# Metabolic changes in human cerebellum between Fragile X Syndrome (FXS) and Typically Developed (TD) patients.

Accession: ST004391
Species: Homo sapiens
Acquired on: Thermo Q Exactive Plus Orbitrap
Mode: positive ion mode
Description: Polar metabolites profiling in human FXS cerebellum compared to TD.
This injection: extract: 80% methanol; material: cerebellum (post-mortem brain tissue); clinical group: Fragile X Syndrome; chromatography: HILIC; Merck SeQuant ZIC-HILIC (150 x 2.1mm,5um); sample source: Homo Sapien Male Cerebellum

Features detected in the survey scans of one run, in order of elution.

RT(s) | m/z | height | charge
335 | 265.104 | 2.7e4 | -
335 | 141.102 | 2.6e4 | -
335 | 160.901 | 2.5e4 | -
335 | 272.258 | 2.5e4 | -
335 | 192.138 | 2.1e4 | -
335 | 154.913 | 1.9e4 | -
335 | 556.441 | 1.9e4 | -
335 | 182.118 | 1.9e4 | -
335 | 158.093 | 1.8e4 | -
337 | 198.087 | 1.1e5 | -
337 | 302.218 | 9.0e4 | -
337 | 112.051 | 8.1e4 | -
337 | 85.029 | 5.2e4 | -
337 | 173.092 | 3.1e4 | -
337 | 178.072 | 3.0e4 | -
337 | 183.186 | 2.7e4 | -
337 | 147.076 | 2.6e4 | -
337 | 171.185 | 2.2e4 | -
337 | 182.009 | 2.1e4 | -
337 | 138.055 | 1.8e4 | -
338 | 241.079 | 1.8e5 | -
338 | 184.060 | 1.7e5 | -
338 | 137.040 | 1.4e5 | -
338 | 202.071 | 1.1e5 | -
338 | 84.045 | 8.3e4 | -
338 | 124.087 | 5.8e4 | -
338 | 313.052 | 4.6e4 | -
338 | 257.053 | 4.0e4 | -
338 | 171.142 | 2.9e4 | -
338 | 256.175 | 2.6e4 | -
338 | 190.050 | 2.5e4 | -
338 | 245.149 | 2.4e4 | -
338 | 344.228 | 2.2e4 | -
338 | 128.082 | 2.2e4 | -
340 | 106.087 | 1.8e5 | -
340 | 575.124 | 8.1e4 | -
340 | 332.096 | 6.7e4 | -
340 | 270.085 | 6.1e4 | -
340 | 239.106 | 5.4e4 | -
340 | 424.363 | 3.2e4 | -
340 | 327.141 | 3.0e4 | -
340 | 140.107 | 2.8e4 | -
340 | 278.248 | 2.7e4 | -
340 | 168.102 | 2.6e4 | -
340 | 512.415 | 2.4e4 | -
340 | 185.048 | 2.4e4 | -
340 | 300.202 | 2.1e4 | -
341 | 130.086 | 1.5e5 | -
341 | 279.134 | 4.4e4 | -
341 | 134.081 | 4.3e4 | -
341 | 368.192 | 3.6e4 | -
341 | 286.212 | 2.9e4 | -
341 | 796.540 | 2.7e4 | -
341 | 151.087 | 2.3e4 | -
341 | 258.243 | 2.2e4 | -
343 | 127.073 | 4.4e4 | -
343 | 121.040 | 3.8e4 | -
343 | 119.035 | 3.6e4 | -
343 | 709.490 | 3.4e4 | -
343 | 143.118 | 2.6e4 | -
343 | 370.233 | 2.4e4 | -
343 | 115.095 | 2.3e4 | -
343 | 152.107 | 2.3e4 | -
344 | 502.157 | 7.4e4 | -
344 | 443.152 | 5.8e4 | -
344 | 110.035 | 4.8e4 | -
344 | 158.992 | 3.6e4 | -
344 | 110.060 | 3.5e4 | -
344 | 610.183 | 3.1e4 | -
344 | 392.287 | 2.7e4 | -
344 | 133.101 | 2.0e4 | -
346 | 141.066 | 8.1e4 | -
346 | 231.134 | 3.6e4 | -
346 | 164.092 | 3.2e4 | -
346 | 226.180 | 3.0e4 | -
347 | 297.242 | 3.0e4 | -
347 | 180.159 | 2.9e4 | -
347 | 193.095 | 2.9e4 | -
347 | 200.237 | 2.4e4 | -
347 | 240.142 | 2.3e4 | -
348 | 232.129 | 6.3e4 | -
348 | 386.159 | 6.1e4 | -
348 | 159.092 | 4.3e4 | -
348 | 134.081 | 3.4e4 | -
348 | 154.086 | 3.0e4 | -
348 | 144.081 | 2.9e4 | -
348 | 194.022 | 2.8e4 | -
348 | 307.997 | 2.7e4 | -
348 | 328.160 | 2.5e4 | -
348 | 82.066 | 2.0e4 | -
350 | 102.055 | 9.8e4 | -
350 | 146.060 | 6.5e4 | -
350 | 126.066 | 6.1e4 | -
350 | 118.091 | 4.3e4 | -
350 | 249.000 | 4.2e4 | -
350 | 203.015 | 3.0e4 | -
350 | 206.083 | 2.5e4 | -
351 | 119.086 | 1.4e5 | -
351 | 148.043 | 1.1e5 | -
351 | 258.108 | 7.0e4 | -
